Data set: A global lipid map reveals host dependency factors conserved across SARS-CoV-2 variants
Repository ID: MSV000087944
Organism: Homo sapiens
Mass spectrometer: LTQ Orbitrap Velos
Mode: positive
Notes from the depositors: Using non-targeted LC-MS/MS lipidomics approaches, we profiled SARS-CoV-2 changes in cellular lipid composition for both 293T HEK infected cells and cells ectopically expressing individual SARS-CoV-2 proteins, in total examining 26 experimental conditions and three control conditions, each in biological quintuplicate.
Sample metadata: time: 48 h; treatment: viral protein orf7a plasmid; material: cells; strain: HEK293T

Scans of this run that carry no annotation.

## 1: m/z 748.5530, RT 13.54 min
(184.0382, 72.7)  (476.3728, 30.4)  (494.3275, 77.9)  (504.4101, 45.2)  (522.3450, 100.0)  (607.5180, 5.1)  (689.1809, 3.6)  (730.5406, 28.2)

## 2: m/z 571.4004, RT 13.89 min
(203.0409, 28.1)  (274.3421, 17.8)  (383.3802, 17.7)  (497.5624, 11.9)  (511.1819, 35.3)  (513.2486, 15.4)  (551.7386, 11.9)  (553.4480, 45.8)  (554.4271, 100.0)  (555.2316, 12.0)

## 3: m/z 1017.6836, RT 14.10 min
(617.6530, 38.4)  (685.5364, 27.7)  (811.9285, 34.0)  (865.6714, 42.2)  (867.5546, 36.1)  (887.5397, 31.2)  (900.3680, 30.6)  (935.4525, 100.0)  (957.2770, 39.1)  (981.6276, 56.5)

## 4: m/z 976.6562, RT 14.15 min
(457.2394, 29.4)  (513.2585, 14.4)  (563.3070, 8.4)  (569.2760, 28.6)  (622.4733, 34.3)  (623.1814, 100.0)  (678.1747, 14.1)  (679.0892, 66.4)  (734.3066, 15.6)  (735.1920, 21.8)

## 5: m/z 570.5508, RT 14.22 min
(121.0272, 4.5)  (123.1665, 7.7)  (135.0907, 7.3)  (149.1309, 6.3)  (225.1382, 43.9)  (272.2721, 100.0)  (328.3207, 17.0)  (496.4985, 14.1)  (552.2058, 4.4)  (553.3840, 29.0)

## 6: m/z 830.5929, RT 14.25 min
(524.4612, 22.6)  (570.4886, 76.0)  (571.6079, 59.3)  (573.5444, 19.6)  (645.4545, 100.0)  (646.4493, 23.9)  (754.5127, 20.7)  (771.5261, 56.2)  (772.4170, 39.0)  (813.3177, 31.4)

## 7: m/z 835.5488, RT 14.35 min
(95.0861, 3.1)  (120.9669, 8.8)  (168.0278, 21.9)  (266.0055, 100.0)  (570.5513, 30.5)  (592.5316, 4.7)

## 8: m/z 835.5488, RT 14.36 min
(265.9509, 100.0)  (570.5181, 47.3)  (592.5407, 4.3)  (690.5230, 18.0)  (737.6451, 10.8)

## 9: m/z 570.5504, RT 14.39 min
(123.0955, 6.1)  (135.1254, 10.2)  (137.0757, 6.9)  (149.1209, 8.7)  (225.1277, 43.4)  (254.2578, 20.3)  (272.2335, 100.0)  (328.3492, 14.3)  (496.5275, 11.6)  (553.4726, 8.3)

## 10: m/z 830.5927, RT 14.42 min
(283.1059, 44.1)  (570.6235, 76.4)  (571.6664, 100.0)  (576.2580, 40.2)  (645.6608, 69.1)  (689.4514, 28.5)  (745.3586, 31.4)  (768.8243, 29.9)  (772.5126, 54.5)  (812.7785, 41.5)

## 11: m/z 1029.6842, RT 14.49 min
(447.3354, 67.1)  (653.6908, 42.1)  (723.0181, 47.9)  (746.3765, 52.1)  (752.6400, 88.9)  (807.6523, 50.9)  (947.2662, 100.0)  (971.5075, 68.9)  (972.6277, 46.6)  (998.5040, 56.4)

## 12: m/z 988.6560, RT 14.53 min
(469.1534, 35.3)  (525.2657, 13.8)  (581.3221, 15.1)  (633.7562, 23.0)  (635.0485, 100.0)  (689.4939, 9.0)  (690.6044, 29.5)  (691.2540, 35.5)  (746.5359, 11.8)  (747.3259, 13.1)

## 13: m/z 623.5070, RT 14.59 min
(91.0547, 52.7)  (93.0703, 44.3)  (95.0861, 69.1)  (105.0703, 35.4)  (109.1020, 29.4)  (117.0705, 28.5)  (119.0862, 32.3)  (131.0862, 41.7)  (133.1020, 28.5)  (623.5026, 100.0)

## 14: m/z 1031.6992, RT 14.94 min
(412.8420, 24.4)  (570.3167, 25.9)  (673.1924, 24.5)  (805.4098, 32.6)  (879.4515, 38.7)  (913.4449, 78.1)  (949.5795, 32.4)  (963.5966, 29.2)  (971.1999, 100.0)  (1014.7299, 59.8)

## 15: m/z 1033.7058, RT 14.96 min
(466.9506, 81.6)  (721.0161, 45.6)  (731.2843, 57.3)  (800.6176, 61.7)  (879.4884, 44.7)  (883.4367, 58.3)  (951.4485, 100.0)  (973.5295, 80.0)  (975.8617, 50.4)  (1016.5737, 83.8)

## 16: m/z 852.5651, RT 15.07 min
(184.0747, 55.6)  (274.1885, 4.0)  (286.9922, 100.0)  (305.0039, 6.2)  (445.2474, 3.9)  (522.1614, 3.9)  (534.8675, 4.2)  (538.1954, 4.1)  (598.8766, 3.9)  (765.4543, 14.1)

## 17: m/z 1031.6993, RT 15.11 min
(564.9940, 58.0)  (706.5881, 47.9)  (904.5215, 65.9)  (925.5148, 58.1)  (928.8829, 43.7)  (949.4238, 100.0)  (971.5740, 54.0)  (972.9517, 61.9)  (997.8826, 59.8)  (1003.3309, 91.3)

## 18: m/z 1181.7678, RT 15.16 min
(543.1423, 55.6)  (588.9923, 51.2)  (816.7006, 63.0)  (819.9071, 42.2)  (902.7375, 38.3)  (903.5662, 100.0)  (1106.9270, 39.9)  (1121.6360, 59.4)  (1122.6954, 44.5)  (1164.2029, 48.4)

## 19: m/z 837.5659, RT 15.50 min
(481.2939, 10.0)  (577.6090, 8.5)  (650.6223, 15.5)  (651.8455, 22.3)  (652.5914, 100.0)  (710.5302, 7.8)  (750.6573, 8.3)  (778.4885, 14.6)  (779.4061, 18.2)  (819.6830, 9.9)

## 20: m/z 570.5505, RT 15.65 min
(121.0494, 4.9)  (135.0613, 9.2)  (137.1583, 4.6)  (149.1475, 7.1)  (163.2104, 4.3)  (207.2663, 3.7)  (225.1744, 46.6)  (272.3000, 100.0)  (328.3527, 12.9)  (496.5568, 14.4)

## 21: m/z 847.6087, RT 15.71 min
(284.9986, 28.7)  (459.2761, 79.6)  (506.3259, 70.6)  (507.3837, 38.2)  (509.2677, 80.8)  (564.0885, 47.9)  (587.4860, 41.1)  (746.4637, 49.8)  (829.4346, 100.0)  (847.6191, 70.0)

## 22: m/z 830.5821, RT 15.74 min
(265.9741, 7.1)  (570.5955, 17.8)  (571.7468, 7.1)  (645.5245, 16.6)  (743.4366, 100.0)  (744.5905, 10.0)  (770.7844, 7.3)  (771.6618, 11.1)  (811.8301, 8.5)  (812.6950, 13.5)

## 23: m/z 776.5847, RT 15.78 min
(184.0157, 35.8)  (504.3394, 48.4)  (522.3016, 100.0)  (717.4561, 8.7)  (758.5516, 5.6)

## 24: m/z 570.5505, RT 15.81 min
(135.0824, 9.0)  (137.1287, 4.6)  (149.0955, 5.9)  (207.2546, 4.9)  (225.2365, 47.0)  (254.2821, 20.1)  (271.3232, 5.4)  (272.3396, 100.0)  (328.3878, 12.0)  (496.4969, 11.9)

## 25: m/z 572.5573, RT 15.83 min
(135.1295, 11.9)  (225.1109, 42.4)  (226.2094, 38.2)  (254.2506, 17.2)  (255.2789, 19.8)  (272.2532, 91.1)  (273.2428, 100.0)  (274.2640, 30.2)  (329.3788, 11.0)  (498.5686, 16.0)

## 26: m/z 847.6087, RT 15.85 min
(222.0380, 23.6)  (283.0655, 27.7)  (459.3066, 20.4)  (462.3067, 17.0)  (509.2318, 21.4)  (565.6332, 17.6)  (575.5768, 14.6)  (746.5631, 13.5)  (789.5670, 100.0)  (830.5558, 17.4)

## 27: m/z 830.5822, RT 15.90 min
(265.9896, 9.5)  (570.5677, 28.6)  (571.5817, 13.1)  (645.6230, 11.0)  (732.5868, 8.3)  (743.4662, 100.0)  (744.5320, 24.0)  (771.6384, 8.6)  (772.5023, 14.0)  (811.8258, 11.4)

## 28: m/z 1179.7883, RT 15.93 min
(448.9290, 42.7)  (660.1602, 48.6)  (766.6210, 45.4)  (817.7694, 52.1)  (837.6772, 44.9)  (867.3367, 89.5)  (874.6161, 100.0)  (875.6238, 67.3)  (1089.1954, 50.3)  (1119.8407, 46.6)

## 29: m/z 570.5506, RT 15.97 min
(135.0621, 11.1)  (149.1120, 6.7)  (151.0274, 6.2)  (172.0865, 4.9)  (225.2422, 41.9)  (254.3038, 19.8)  (272.3242, 100.0)  (328.3537, 14.0)  (496.5146, 12.3)  (514.5524, 3.7)

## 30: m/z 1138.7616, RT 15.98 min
(219.1756, 58.1)  (415.1772, 15.5)  (471.2422, 11.4)  (563.2307, 100.0)  (619.2939, 72.1)  (675.3563, 74.3)  (729.2967, 9.2)  (731.4198, 82.4)  (787.4859, 35.3)  (843.5454, 34.0)

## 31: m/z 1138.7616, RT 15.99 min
(563.1889, 36.9)  (619.3068, 34.6)  (675.3455, 59.9)  (729.1646, 100.0)  (731.4207, 76.0)  (784.1281, 32.1)  (785.1931, 86.4)  (787.4202, 18.3)  (841.1959, 74.6)  (897.4061, 26.5)

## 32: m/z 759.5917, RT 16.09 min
(572.5916, 16.0)  (573.5975, 3.8)  (574.6332, 8.8)  (618.3972, 35.0)  (636.5317, 3.6)  (700.5108, 17.6)  (701.4449, 100.0)  (709.5063, 5.1)  (716.3980, 32.6)  (741.5377, 4.2)

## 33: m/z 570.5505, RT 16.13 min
(121.1339, 4.5)  (123.1014, 5.6)  (135.0665, 12.6)  (137.1417, 4.3)  (149.1017, 6.1)  (225.2033, 47.5)  (254.3037, 24.1)  (272.3355, 100.0)  (328.3912, 12.0)  (496.5561, 11.2)

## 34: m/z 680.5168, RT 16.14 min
(184.0747, 100.0)  (185.0782, 27.4)  (186.0791, 12.5)

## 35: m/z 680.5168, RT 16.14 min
(184.0051, 100.0)  (185.0059, 27.1)  (186.0108, 11.5)

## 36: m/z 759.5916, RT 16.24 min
(264.1920, 20.7)  (281.1300, 18.6)  (340.2801, 18.1)  (504.1665, 22.9)  (601.3666, 19.2)  (618.6363, 18.4)  (700.2632, 100.0)  (701.5300, 69.6)  (714.7438, 16.6)  (741.4781, 20.3)

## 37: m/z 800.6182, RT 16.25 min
(146.9827, 50.2)  (184.0745, 24.4)  (460.2589, 9.2)  (461.2567, 9.9)  (570.5546, 6.9)  (595.4758, 29.0)  (617.4584, 100.0)  (712.4902, 18.8)  (713.4981, 29.9)  (741.4448, 14.4)

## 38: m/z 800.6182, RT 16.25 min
(459.2516, 5.4)  (460.3160, 11.1)  (461.2702, 8.8)  (570.6819, 3.8)  (617.4418, 14.0)  (712.5311, 18.4)  (713.5157, 13.9)  (741.3953, 100.0)  (781.6050, 4.0)

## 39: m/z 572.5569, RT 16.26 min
(135.1243, 17.1)  (137.1066, 9.1)  (225.2084, 58.7)  (226.2395, 50.5)  (227.2361, 11.2)  (272.3169, 100.0)  (274.3216, 31.3)  (328.3942, 11.5)  (329.3921, 15.2)  (497.5930, 14.7)

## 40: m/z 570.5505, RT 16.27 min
(123.0997, 4.6)  (135.0919, 10.1)  (149.1664, 6.1)  (151.1971, 4.7)  (207.2438, 4.4)  (225.1939, 47.1)  (254.3044, 20.7)  (272.3004, 100.0)  (328.3718, 10.9)  (496.5572, 11.7)

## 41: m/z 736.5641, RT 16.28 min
(184.0147, 68.6)  (340.3004, 3.4)  (551.6788, 10.4)  (595.4606, 100.0)  (677.6526, 9.5)  (678.5284, 17.7)  (718.5867, 83.8)  (719.5291, 7.0)

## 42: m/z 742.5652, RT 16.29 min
(184.0106, 100.0)  (535.5350, 6.7)  (559.4561, 4.7)  (570.6713, 11.1)  (601.5641, 5.9)  (606.5884, 3.9)  (610.7102, 3.8)  (618.5049, 49.0)  (683.4561, 19.2)  (699.3348, 3.4)

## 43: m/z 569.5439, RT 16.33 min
(121.0890, 6.6)  (135.0093, 12.7)  (149.0922, 6.3)  (171.2047, 5.7)  (207.1655, 5.5)  (225.1672, 55.7)  (271.2756, 100.0)  (327.3517, 12.2)  (495.5823, 13.0)  (569.5480, 9.2)

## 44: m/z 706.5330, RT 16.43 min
(184.0746, 100.0)  (185.0782, 27.3)  (186.0791, 12.2)

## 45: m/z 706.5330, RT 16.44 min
(184.0000, 100.0)  (185.0258, 31.0)  (186.0236, 12.8)

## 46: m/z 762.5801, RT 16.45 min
(184.0126, 56.7)  (522.3968, 14.4)  (550.2679, 18.6)  (563.5077, 34.2)  (577.4604, 37.4)  (584.1273, 9.2)  (621.4251, 100.0)  (703.5907, 25.8)  (704.4788, 78.6)  (744.4835, 11.2)

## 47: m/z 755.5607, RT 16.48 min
(184.0747, 100.0)  (185.0781, 14.1)  (222.0160, 3.5)  (272.2988, 3.1)  (570.5509, 38.6)

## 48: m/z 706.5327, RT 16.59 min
(184.0508, 3.1)  (184.0746, 100.0)  (185.0781, 28.1)  (186.0789, 11.9)

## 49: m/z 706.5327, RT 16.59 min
(184.0166, 100.0)  (185.0373, 31.4)  (186.0190, 14.3)

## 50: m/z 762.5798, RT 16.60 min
(184.0470, 13.4)  (550.2455, 3.5)  (563.5152, 4.3)  (577.5953, 9.4)  (621.4888, 100.0)  (622.1967, 3.6)  (703.3531, 13.0)  (704.5990, 8.2)

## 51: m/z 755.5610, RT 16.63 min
(184.0745, 100.0)  (185.0783, 14.8)  (222.0154, 7.0)  (570.5501, 22.5)

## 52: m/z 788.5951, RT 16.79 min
(184.0784, 13.3)  (476.3291, 4.7)  (577.6035, 12.1)  (589.4112, 6.7)  (603.5046, 34.6)  (647.5933, 18.5)  (728.5977, 13.0)  (729.6288, 10.9)  (730.5336, 100.0)  (770.7361, 11.7)

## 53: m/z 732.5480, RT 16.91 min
(184.0651, 100.0)  (185.0650, 29.4)  (186.0558, 12.7)

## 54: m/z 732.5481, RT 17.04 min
(184.0264, 100.0)  (185.0176, 26.9)  (186.0289, 10.1)

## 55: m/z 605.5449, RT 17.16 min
(135.0781, 13.4)  (149.0961, 12.4)  (247.2466, 20.1)  (248.2440, 20.3)  (265.2748, 100.0)  (266.2688, 95.3)  (267.2466, 17.1)  (321.2809, 14.6)  (322.3206, 19.9)  (530.5353, 22.3)

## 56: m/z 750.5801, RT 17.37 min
(184.0149, 25.4)  (185.1627, 5.9)  (429.2651, 9.4)  (437.1310, 8.5)  (565.5298, 67.9)  (609.5500, 28.0)  (674.4524, 6.2)  (691.4977, 9.7)  (692.5047, 100.0)  (732.7686, 6.6)

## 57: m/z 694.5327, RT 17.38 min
(184.0745, 100.0)  (185.0781, 27.8)  (186.0789, 13.0)

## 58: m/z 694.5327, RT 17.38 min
(184.0421, 100.0)  (185.0649, 34.5)  (186.0568, 14.9)  (570.5765, 3.2)

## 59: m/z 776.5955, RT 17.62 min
(102.0552, 4.9)  (184.0743, 100.0)  (185.0768, 3.8)  (207.9991, 8.2)  (339.2885, 6.0)  (429.2412, 4.0)  (437.2043, 11.1)  (500.9616, 3.7)  (577.5231, 18.0)  (591.5342, 11.5)

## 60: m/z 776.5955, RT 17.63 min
(184.0282, 8.6)  (437.2769, 6.6)  (455.2657, 5.7)  (577.4947, 100.0)  (591.4665, 76.5)  (603.5741, 8.2)  (717.4795, 10.2)  (718.5427, 45.3)  (733.4662, 7.5)  (759.3284, 4.7)

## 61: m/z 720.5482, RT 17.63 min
(184.0743, 100.0)  (185.0779, 26.8)  (186.0788, 12.0)  (720.5469, 8.9)

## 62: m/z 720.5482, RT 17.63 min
(184.0120, 100.0)  (185.0100, 26.9)  (186.0047, 12.3)  (720.5463, 10.7)

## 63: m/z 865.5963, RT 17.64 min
(291.0725, 3.2)  (603.5636, 3.6)  (679.5779, 22.2)  (680.6087, 100.0)  (764.4591, 4.6)  (778.7462, 3.3)  (780.7076, 3.4)  (788.9034, 3.6)  (847.6487, 24.9)

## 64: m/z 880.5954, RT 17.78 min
(146.9819, 4.7)  (196.2396, 4.8)  (335.0625, 5.7)  (465.2387, 11.4)  (509.2056, 15.2)  (745.3615, 5.0)  (746.2095, 7.2)  (768.6992, 4.8)  (793.4796, 100.0)  (825.8746, 5.0)

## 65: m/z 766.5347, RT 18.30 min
(146.9827, 75.4)  (184.0745, 100.0)  (339.2912, 6.9)  (340.2944, 10.0)  (341.2975, 5.7)  (561.4908, 33.7)  (583.4732, 67.0)  (625.5142, 22.4)  (707.4660, 20.0)  (766.5446, 8.1)

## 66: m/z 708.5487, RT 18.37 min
(184.0744, 100.0)  (185.0780, 28.0)  (186.0788, 12.2)

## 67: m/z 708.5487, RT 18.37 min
(184.0359, 100.0)  (185.0129, 31.0)  (186.0221, 14.3)

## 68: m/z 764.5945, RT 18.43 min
(95.0866, 4.3)  (104.1077, 35.6)  (109.1022, 3.6)  (184.0745, 100.0)  (265.2551, 3.4)  (337.2773, 4.1)  (339.2920, 12.9)  (623.5068, 28.0)  (746.5562, 6.6)

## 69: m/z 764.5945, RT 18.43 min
(184.0761, 4.3)  (579.6400, 5.8)  (623.4749, 100.0)  (624.1320, 6.2)  (706.0358, 4.0)  (706.6758, 22.5)  (746.5646, 16.6)

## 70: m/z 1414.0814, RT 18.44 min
(706.5588, 63.1)  (707.5820, 100.0)  (708.5753, 56.0)  (720.6152, 7.0)  (721.6031, 13.4)  (722.6475, 7.3)  (889.6357, 3.3)  (890.6984, 4.4)  (891.6516, 5.0)  (1355.1167, 5.0)

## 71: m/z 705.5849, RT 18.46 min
(184.0745, 100.0)  (185.0781, 24.6)  (186.0790, 10.9)

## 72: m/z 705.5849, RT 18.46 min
(184.0743, 100.0)  (185.1545, 23.0)  (186.1266, 20.1)  (687.5154, 12.8)

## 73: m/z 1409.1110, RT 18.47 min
(703.5886, 62.5)  (704.4899, 3.2)  (705.7714, 6.6)  (706.6283, 79.5)  (717.6835, 3.2)  (720.6122, 9.1)  (888.7667, 13.6)  (889.6520, 100.0)

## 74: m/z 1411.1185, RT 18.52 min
(703.4188, 31.9)  (704.5552, 62.1)  (705.6005, 33.6)  (706.5134, 42.6)  (707.4957, 74.3)  (708.4895, 38.6)  (721.4904, 8.9)  (889.4655, 47.9)  (890.5428, 100.0)  (891.5592, 64.6)

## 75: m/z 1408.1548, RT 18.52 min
(686.6700, 4.0)  (703.5288, 46.9)  (704.6060, 100.0)  (705.7097, 45.2)  (718.8078, 3.0)  (886.0641, 5.4)  (886.8441, 34.6)  (887.6740, 54.8)  (888.6636, 48.4)  (1390.1621, 3.6)

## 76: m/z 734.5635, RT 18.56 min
(184.0146, 100.0)  (185.0554, 29.0)  (186.0566, 12.5)

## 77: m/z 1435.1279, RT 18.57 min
(703.5820, 56.1)  (732.5234, 79.6)  (746.5538, 9.0)  (914.0889, 4.1)  (915.5383, 100.0)

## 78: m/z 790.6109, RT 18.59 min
(184.1286, 34.8)  (262.2214, 11.9)  (591.5989, 9.1)  (603.6731, 4.8)  (604.6248, 10.6)  (605.6251, 42.8)  (610.7933, 14.4)  (649.5906, 100.0)  (731.9878, 9.2)  (732.6130, 95.2)

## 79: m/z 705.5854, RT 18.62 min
(184.0745, 100.0)  (185.0781, 28.9)  (186.0790, 12.2)

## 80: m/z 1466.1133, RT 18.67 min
(732.5580, 59.9)  (733.5837, 100.0)  (734.5497, 52.5)  (746.6000, 9.7)  (747.5805, 13.4)  (748.6009, 8.1)  (915.6326, 3.5)  (916.6638, 6.9)  (917.5825, 5.0)  (1407.0907, 4.1)

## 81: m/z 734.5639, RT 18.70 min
(184.0076, 100.0)  (185.0346, 31.0)  (186.0170, 11.4)

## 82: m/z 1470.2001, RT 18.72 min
(732.5016, 79.0)  (738.5491, 62.8)  (746.5040, 9.3)  (752.5833, 3.6)  (915.4877, 100.0)  (916.4479, 3.3)

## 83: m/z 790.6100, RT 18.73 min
(184.0495, 47.8)  (524.4417, 5.8)  (605.6100, 13.9)  (649.6302, 20.1)  (732.5671, 100.0)

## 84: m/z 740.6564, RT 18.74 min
(184.0082, 100.0)  (185.0080, 26.4)  (186.0357, 12.4)  (599.5465, 8.2)  (722.6811, 21.4)

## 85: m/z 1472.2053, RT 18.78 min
(732.5908, 47.8)  (733.6172, 81.5)  (734.6143, 45.0)  (738.7144, 39.6)  (739.7172, 64.1)  (740.6860, 40.9)  (747.6266, 9.4)  (915.6455, 49.0)  (916.6515, 100.0)  (917.6394, 68.4)

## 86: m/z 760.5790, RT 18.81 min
(184.0748, 100.0)  (185.0783, 24.1)  (186.0792, 9.0)  (577.5675, 18.5)  (701.5605, 10.1)

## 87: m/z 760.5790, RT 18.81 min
(184.0137, 65.3)  (185.0399, 14.7)  (186.0180, 5.1)  (577.5742, 3.7)  (700.7778, 6.3)  (701.5763, 100.0)

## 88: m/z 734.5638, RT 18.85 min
(184.0394, 100.0)  (185.0432, 28.6)  (186.0819, 10.6)  (482.4052, 3.7)

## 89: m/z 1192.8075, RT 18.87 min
(897.6890, 29.6)  (989.6276, 30.3)  (1007.5451, 64.6)  (1045.6862, 55.9)  (1062.5944, 51.8)  (1063.6111, 100.0)  (1101.7255, 41.9)  (1118.4156, 38.8)  (1119.2750, 53.1)  (1119.8792, 59.7)

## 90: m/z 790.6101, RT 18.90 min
(184.0138, 8.1)  (605.5233, 33.0)  (649.5158, 100.0)  (731.5500, 3.5)  (732.5638, 28.3)

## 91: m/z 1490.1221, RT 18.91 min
(732.5375, 91.2)  (746.5662, 12.9)  (758.5311, 100.0)  (772.5576, 13.8)  (915.6141, 4.6)  (941.6196, 6.4)  (1431.0966, 5.1)

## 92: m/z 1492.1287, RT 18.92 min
(732.5583, 58.2)  (733.5839, 90.3)  (734.5769, 45.0)  (747.5917, 13.1)  (758.5657, 60.3)  (759.5841, 100.0)  (760.5845, 47.2)  (773.6447, 11.5)  (774.7035, 9.4)  (1433.1754, 12.0)

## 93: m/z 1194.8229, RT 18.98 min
(563.3481, 17.4)  (619.4045, 21.3)  (675.4539, 35.1)  (729.4351, 84.8)  (731.6942, 100.0)  (784.5341, 46.4)  (785.4738, 54.6)  (840.2575, 45.1)  (841.4404, 45.6)  (896.7196, 38.1)

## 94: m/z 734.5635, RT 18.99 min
(184.0653, 100.0)  (185.0469, 24.5)  (186.0602, 11.6)  (482.4698, 4.0)

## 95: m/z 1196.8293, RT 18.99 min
(219.1757, 64.0)  (563.2309, 70.6)  (564.2344, 100.0)  (565.2370, 41.9)  (619.2930, 35.6)  (620.2972, 60.8)  (676.3600, 69.1)  (677.3628, 42.5)  (732.4230, 69.7)  (733.4258, 57.6)

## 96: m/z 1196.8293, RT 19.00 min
(729.4573, 53.6)  (730.3367, 56.5)  (731.3711, 71.2)  (732.4725, 74.0)  (785.2806, 64.9)  (786.3062, 97.3)  (787.3118, 56.2)  (841.4445, 63.0)  (842.3929, 100.0)  (843.3743, 54.3)

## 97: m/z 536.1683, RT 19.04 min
(149.0459, 40.7)  (167.0565, 22.9)  (221.0854, 8.2)  (223.0652, 8.5)  (239.0961, 7.1)  (281.0529, 37.0)  (299.0636, 100.0)  (344.9785, 24.1)  (359.0306, 15.6)  (415.0392, 33.5)

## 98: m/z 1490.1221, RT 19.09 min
(732.5349, 93.4)  (746.5653, 14.4)  (758.5399, 100.0)  (772.5056, 14.6)  (915.6293, 4.6)  (941.5602, 6.4)  (1431.1188, 4.4)

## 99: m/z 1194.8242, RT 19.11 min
(563.2375, 23.6)  (619.2810, 27.1)  (675.3522, 44.7)  (729.1111, 71.8)  (731.4243, 71.6)  (784.6110, 59.8)  (785.3817, 54.2)  (840.9948, 100.0)  (843.4710, 16.5)  (897.1416, 43.4)

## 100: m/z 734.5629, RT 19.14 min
(184.0789, 100.0)  (185.0851, 26.6)  (186.0825, 12.6)

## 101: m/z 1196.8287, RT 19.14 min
(219.1756, 59.9)  (563.2297, 51.9)  (564.2328, 100.0)  (565.2363, 46.0)  (620.2957, 52.3)  (621.2983, 37.2)  (676.3573, 53.1)  (677.3632, 40.1)  (732.4244, 35.6)  (733.4225, 56.7)

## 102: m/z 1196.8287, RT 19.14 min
(676.4037, 55.1)  (730.3282, 74.9)  (731.3623, 78.3)  (732.4995, 80.5)  (785.7619, 77.8)  (786.5269, 80.9)  (787.4269, 60.1)  (841.1182, 56.8)  (842.1981, 100.0)  (843.2614, 78.4)

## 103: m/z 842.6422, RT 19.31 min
(184.0187, 4.6)  (560.4163, 3.1)  (643.6686, 3.1)  (656.5245, 4.6)  (657.6697, 34.3)  (701.5818, 8.0)  (760.4784, 4.4)  (783.8735, 15.6)  (784.6162, 100.0)

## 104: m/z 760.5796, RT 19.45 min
(184.0746, 100.0)  (185.0781, 23.1)  (186.0789, 8.3)

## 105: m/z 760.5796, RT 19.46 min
(184.0156, 100.0)  (185.0087, 22.6)  (186.0345, 7.7)  (478.2843, 4.4)  (506.2922, 4.1)  (701.5795, 3.8)

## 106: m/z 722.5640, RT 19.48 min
(184.0747, 100.0)  (185.0782, 26.7)  (186.0791, 11.0)  (722.5608, 4.8)

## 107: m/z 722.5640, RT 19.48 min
(184.0246, 100.0)  (185.0290, 31.6)  (186.0490, 14.8)  (598.5928, 12.3)  (705.4990, 3.2)

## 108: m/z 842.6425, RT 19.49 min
(655.7175, 3.1)  (656.8347, 8.3)  (657.6320, 89.0)  (659.5760, 18.0)  (701.5858, 38.0)  (760.5126, 10.5)  (782.6050, 8.9)  (783.5413, 100.0)  (784.6221, 44.1)

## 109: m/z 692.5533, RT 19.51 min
(184.0745, 100.0)  (185.0781, 26.1)  (186.0789, 12.3)  (692.5563, 7.2)

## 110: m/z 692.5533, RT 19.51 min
(184.0226, 100.0)  (184.9968, 29.0)  (186.0258, 11.5)  (451.3195, 3.3)

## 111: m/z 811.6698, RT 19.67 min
(184.0259, 71.0)  (185.0785, 18.9)  (186.1291, 13.1)  (207.9584, 17.8)  (605.6665, 15.1)  (714.6641, 26.6)  (725.5814, 7.8)  (752.4940, 14.5)  (753.6601, 100.0)  (769.7405, 8.6)

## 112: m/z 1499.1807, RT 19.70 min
(745.9711, 10.6)  (746.5969, 100.0)  (747.6135, 3.9)  (752.6412, 8.7)  (753.6116, 99.0)  (760.5721, 14.6)  (767.6291, 15.1)  (929.6172, 5.6)  (936.6692, 4.9)  (1440.1729, 7.3)

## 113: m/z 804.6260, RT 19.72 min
(161.9906, 4.1)  (184.0745, 100.0)  (308.2816, 4.0)  (323.9716, 4.1)  (575.4960, 4.8)  (605.5537, 25.9)  (619.5718, 15.9)  (621.4885, 3.9)  (663.5449, 10.0)  (720.3821, 3.9)

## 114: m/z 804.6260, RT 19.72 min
(184.0867, 4.1)  (605.5707, 100.0)  (619.5403, 95.9)  (663.5494, 32.9)  (745.6395, 8.9)  (746.5522, 74.1)  (761.5117, 4.7)

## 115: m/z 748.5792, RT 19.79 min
(184.0744, 100.0)  (185.0780, 25.5)  (186.0788, 10.2)

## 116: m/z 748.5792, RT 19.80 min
(184.0353, 100.0)  (185.0198, 31.5)  (186.0730, 10.6)  (364.2603, 52.8)  (385.2599, 29.0)  (624.5369, 3.6)  (730.5388, 12.6)

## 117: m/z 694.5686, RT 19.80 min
(184.0747, 100.0)  (185.0783, 28.1)  (186.0791, 13.1)

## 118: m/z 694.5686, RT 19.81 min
(184.0035, 100.0)  (185.0376, 28.2)  (186.0238, 14.6)
